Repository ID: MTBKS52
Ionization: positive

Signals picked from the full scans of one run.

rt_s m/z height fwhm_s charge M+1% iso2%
944 690.640 2.4e1 4 - - -
944 509.466 2.1e1 7 - - -
944 646.583 5.0e1 16 - - -
944 588.513 4.6e1 17 - - -
944 600.515 3.7e1 7 - - -
944 573.366 3.0e1 7 - - -
944 561.499 2.2e1 3 - - -
944 229.142 1.9e1 5 - - -
944 494.780 1.6e1 13 - - -
944 621.385 1.2e1 8 - - -
945 522.473 4.9e1 6 - - -
945 223.986 3.9e1 7 - - -
945 581.543 3.3e1 4 - - -
945 635.598 2.8e1 9 - - -
945 553.509 3.2e1 3 - - -
945 508.452 3.0e1 6 - - -
945 241.883 3.0e1 2 - - -
945 651.618 2.0e1 4 - - -
945 102.133 1.4e1 3 - - -
945 167.988 1.4e1 9 - - -
945 170.096 1.3e1 5 - - -
946 243.882 3.6e1 11 - - -
946 569.551 2.4e1 7 - - -
946 511.473 2.3e1 6 - - -
946 927.171 2.2e1 17 - - -
946 575.491 2.1e1 4 - - -
946 114.018 1.4e1 4 - - -
946 630.562 4.6e1 17 - - -
946 589.510 2.5e1 10 - - -
947 579.526 4.8e1 22 - - -
947 638.599 4.2e1 5 - - -
947 610.584 4.2e1 8 - - -
947 674.599 3.6e1 5 - - -
947 621.573 3.3e1 12 - - -
947 528.524 2.9e1 4 - - -
947 570.549 2.4e1 4 - - -
947 519.424 1.6e1 4 - - -
947 452.390 1.4e1 3 - - -
947 507.452 1.4e1 4 - - -
947 617.550 3.1e1 5 - - -
947 609.578 3.1e1 6 - - -
947 621.592 2.4e1 5 - - -
947 715.140 2.3e1 5 - - -
947 185.119 1.1e1 5 - - -
948 660.606 3.8e1 4 - - -
948 486.472 1.3e1 6 - - -
948 675.630 1.3e1 6 - - -
948 512.490 4.8e1 14 1 36 -
948 546.471 3.5e1 7 - - -
948 937.515 3.3e1 5 - - -
948 539.502 3.2e1 12 - - -
948 607.552 3.0e1 5 - - -
948 524.374 2.4e1 3 - - -
948 532.457 2.2e1 7 - - -
948 694.663 1.9e1 7 - - -
948 782.530 1.6e1 4 - - -
948 483.453 1.4e1 7 - - -
948 154.969 1.4e1 3 - - -
949 605.544 3.7e1 10 - - -
949 623.598 3.2e1 4 - - -
949 586.496 3.2e1 4 - - -
949 547.467 1.9e1 5 - - -
949 645.564 1.8e1 6 - - -
949 102.135 1.8e1 2 - - -
949 419.303 1.6e1 5 - - -
949 102.099 1.4e1 5 - - -
949 507.248 9.1e0 4 - - -
949 510.480 4.1e1 7 - - -
949 534.463 4.1e1 4 - - -
949 662.619 4.1e1 10 - - -
949 223.984 3.8e1 9 - - -
949 182.195 1.1e1 3 - - -
950 186.977 5.0e1 3 - - -
950 549.481 2.9e1 7 - - -
950 670.580 2.3e1 10 - - -
950 393.203 1.7e1 2 - - -
950 113.971 3.5e1 14 - - -
950 676.619 3.4e1 7 - - -
950 603.533 2.6e1 3 - - -
950 138.982 2.0e1 10 - - -
950 215.119 1.3e1 3 - - -
951 593.546 4.5e1 13 - - -
951 660.591 4.2e1 3 - - -
951 567.535 4.0e1 7 - - -
951 572.486 3.8e1 6 - - -
951 556.544 3.3e1 6 - - -
951 523.486 2.0e1 4 - - -
951 112.970 8.1e0 4 - - -
951 526.504 4.8e1 20 - - -
951 644.575 3.7e1 13 - - -
951 466.406 1.9e1 7 - - -
951 682.579 1.7e1 4 - - -
952 163.994 1.1e1 6 - - -
952 574.503 4.8e1 4 - - -
952 607.562 3.9e1 6 - - -
952 146.984 3.9e1 17 - - -
952 625.600 2.1e1 6 - - -
952 101.973 9.1e0 10 - - -
953 534.473 4.8e1 16 1 40 -
953 610.588 4.4e1 7 - - -
953 619.553 3.7e1 9 - - -
953 600.515 3.4e1 8 - - -
953 635.595 2.7e1 7 - - -
953 647.593 2.7e1 15 - - -
953 589.518 2.6e1 10 - - -
953 103.965 2.2e1 10 - - -
953 511.476 2.0e1 4 - - -
953 602.517 4.0e1 5 - - -
953 273.158 2.3e1 12 - - -
953 471.307 2.2e1 4 - - -
953 813.120 1.2e1 4 - - -
954 186.976 4.6e1 3 - - -
954 619.566 3.0e1 4 - - -
954 494.443 2.2e1 9 - - -
954 641.538 2.1e1 3 - - -
954 128.954 1.0e1 5 - - -
954 616.539 4.8e1 14 - - -
954 662.607 4.6e1 5 - - -
954 560.484 4.2e1 9 - - -
954 623.587 3.2e1 6 - - -
954 676.632 2.8e1 5 - - -
954 556.533 2.8e1 6 - - -
954 484.466 2.2e1 5 - - -
954 165.991 1.9e1 5 - - -
955 565.526 3.2e1 6 - - -
955 546.465 3.1e1 3 - - -
955 136.029 1.6e1 5 - - -
955 650.612 4.3e1 10 - - -
955 563.496 3.7e1 6 - - -
955 553.516 3.5e1 6 - - -
955 595.564 3.4e1 5 - - -
955 633.576 3.2e1 6 - - -
955 611.589 2.6e1 9 - - -
955 661.608 2.3e1 6 - - -
955 626.537 2.1e1 3 - - -
955 518.435 1.4e1 6 - - -
955 110.523 1.0e1 6 - - -
956 567.542 3.6e1 5 - - -
956 544.443 1.5e1 4 - - -
956 716.670 1.5e1 4 - - -
956 142.964 1.4e1 4 - - -
956 720.641 1.0e1 3 - - -
956 593.546 4.5e1 13 - - -
956 658.581 3.3e1 4 - - -
956 686.614 2.5e1 4 - - -
956 665.641 2.3e1 3 - - -
956 570.557 2.1e1 5 - - -
956 700.644 1.8e1 3 - - -
957 664.621 3.9e1 10 - - -
957 672.589 3.1e1 7 - - -
957 628.555 2.9e1 4 - - -
957 338.326 2.8e1 7 - - -
957 937.524 1.8e1 5 - - -
957 928.184 1.4e1 7 - - -
957 589.505 2.7e1 4 - - -
957 734.531 2.2e1 4 - - -
957 612.605 1.8e1 5 - - -
958 602.531 4.8e1 8 - - -
958 660.599 4.7e1 7 - - -
958 273.157 2.8e1 5 - - -
958 468.430 1.5e1 4 - - -
958 258.879 9.9e0 5 - - -
958 512.482 3.8e1 8 - - -
958 498.477 3.2e1 6 - - -
958 614.528 2.9e1 5 - - -
958 656.574 2.7e1 8 - - -
958 699.604 1.1e1 4 - - -
958 170.100 1.0e1 6 - - -
959 522.473 4.8e1 17 - - -
959 624.602 4.3e1 13 - - -
959 542.528 2.6e1 15 - - -
959 715.160 2.3e1 5 - - -
959 102.099 2.1e1 5 - - -
959 535.477 1.9e1 14 - - -
959 515.322 1.9e1 7 - - -
959 561.498 1.7e1 4 - - -
959 510.479 4.8e1 4 - - -
959 526.496 4.7e1 10 - - -
959 630.555 4.3e1 7 - - -
959 508.458 3.3e1 8 - - -
959 158.965 3.2e1 20 - - -
959 603.534 2.5e1 9 - - -
959 575.503 1.8e1 3 - - -
959 671.600 1.7e1 5 - - -
959 494.790 1.1e1 6 - - -
960 646.589 4.8e1 6 - - -
960 688.615 3.0e1 12 - - -
960 670.587 2.8e1 3 - - -
960 145.955 2.2e1 7 - - -
960 500.470 1.6e1 8 - - -
960 536.495 4.4e1 5 - - -
960 573.488 1.6e1 6 - - -
960 573.368 1.6e1 4 - - -
961 215.123 2.5e1 10 - - -
961 490.405 1.6e1 3 - - -
961 138.985 1.3e1 7 - - -
961 661.593 2.5e1 4 - - -
961 570.554 2.1e1 6 - - -
961 393.280 1.6e1 5 - - -
962 567.538 3.6e1 6 - - -
